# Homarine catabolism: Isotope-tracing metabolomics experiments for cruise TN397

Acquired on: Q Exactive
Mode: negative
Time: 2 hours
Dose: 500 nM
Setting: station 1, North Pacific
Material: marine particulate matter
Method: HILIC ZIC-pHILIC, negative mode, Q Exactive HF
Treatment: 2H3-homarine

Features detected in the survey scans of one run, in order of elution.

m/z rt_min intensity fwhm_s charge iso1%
166.061 14.16 5.5e4 27 - -
94.003 14.16 4.3e4 17 - -
132.983 14.18 4.6e5 37 - -
84.019 14.18 9.2e4 6 - -
191.975 14.18 6.9e4 44 - -
200.986 14.18 6.0e4 12 - -
140.046 14.18 5.7e4 26 - -
165.077 14.18 3.9e4 19 - -
146.035 14.21 7.5e4 34 - -
160.051 14.21 6.6e4 29 - -
108.039 14.21 4.7e4 58 - -
201.078 14.21 4.2e4 10 - -
174.066 14.21 4.1e4 12 - -
107.037 14.23 5.3e4 30 - -
92.049 14.24 1.2e5 62 - -
61.036 14.24 9.5e4 7 - -
129.030 14.24 7.3e4 12 - -
212.235 14.24 4.1e4 7 - -
116.079 14.26 3.9e4 15 - -
125.035 14.27 1.1e5 20 - -
76.003 14.27 7.9e4 14 - -
123.019 14.27 6.4e4 36 - -
164.046 14.27 5.0e4 9 - -
133.984 14.29 1.4e5 85 - -
134.894 14.30 3.9e4 9 - -
75.993 14.33 2.5e5 133 - -
190.974 14.33 1.6e5 86 - -
148.961 14.33 1.6e5 90 - -
95.060 14.38 4.2e4 7 - -
187.062 14.40 7.5e4 4 - -
94.040 14.40 4.5e4 6 - -
61.969 14.40 4.3e4 6 - -
211.912 14.40 4.3e4 6 - -
212.235 14.40 4.0e4 5 - -
121.040 14.41 1.2e5 7 - -
73.016 14.41 5.5e4 12 - -
82.029 14.43 3.6e5 10 - -
148.051 14.43 3.4e5 7 - -
105.045 14.43 3.3e5 9 - -
134.035 14.43 2.7e5 11 - -
122.035 14.43 2.6e5 8 - -
124.051 14.43 2.6e5 8 - -
90.009 14.43 2.0e5 7 - -
99.019 14.43 1.9e5 66 - -
159.067 14.43 1.9e5 8 - -
175.062 14.43 1.3e5 7 - -
115.039 14.43 1.1e5 12 - -
177.078 14.43 1.0e5 6 - -
96.008 14.43 9.8e4 7 - -
190.073 14.43 8.2e4 7 - -
139.050 14.43 6.9e4 6 - -
108.039 14.43 6.7e4 5 - -
198.078 14.43 6.5e4 7 - -
119.060 14.43 5.9e4 5 - -
112.039 14.43 4.4e4 28 - -
158.046 14.43 4.3e4 4 - -
186.078 14.44 1.2e5 9 - -
111.019 14.44 8.7e4 9 - -
120.019 14.44 6.0e4 4 - -
135.970 14.44 3.9e4 6 - -
88.003 14.47 1.2e5 19 - -
158.007 14.49 3.5e5 213 - -
95.024 14.49 2.6e5 10 - -
143.107 14.49 1.9e5 23 - -
118.941 14.50 4.2e5 5 - -
226.054 14.50 2.8e5 40 - -
101.060 14.50 2.5e5 125 - -
620.850 14.56 3.6e5 6 - -
122.035 14.59 4.6e5 10 - -
84.008 14.59 4.6e5 20 - -
93.033 14.59 4.4e5 11 - -
191.013 14.59 3.8e5 5 - -
124.082 14.59 3.6e5 6 - -
73.028 14.61 4.4e5 17 - -
150.066 14.61 4.1e5 17 - -
390.862 14.62 4.5e5 10 - -
91.021 14.65 3.9e5 22 - -
61.115 14.72 3.7e5 11 - -
134.035 14.79 3.9e5 13 - -
99.019 14.81 4.0e5 13 - -
249.977 14.81 3.8e5 65 - -
97.040 14.81 3.6e5 35 - -
232.874 14.81 3.1e5 10 - -
121.040 14.81 2.5e5 9 - -
76.969 14.81 2.1e5 47 - -
125.035 14.81 1.7e5 26 - -
175.062 14.82 2.6e5 10 - -
143.107 14.82 2.3e5 13 - -
147.067 14.82 2.2e5 17 - -
163.062 14.86 4.7e5 10 - -
152.917 14.86 4.4e5 36 - -
121.051 14.86 3.6e5 13 - -
218.894 14.86 3.1e5 8 - -
162.066 14.86 2.4e5 11 - -
122.035 14.90 4.7e5 26 - -
123.055 14.90 4.6e5 8 - -
111.055 14.90 4.6e5 19 - -
93.008 14.90 3.8e5 18 - -
124.051 14.90 3.7e5 50 - -
89.023 14.90 1.7e5 9 - -
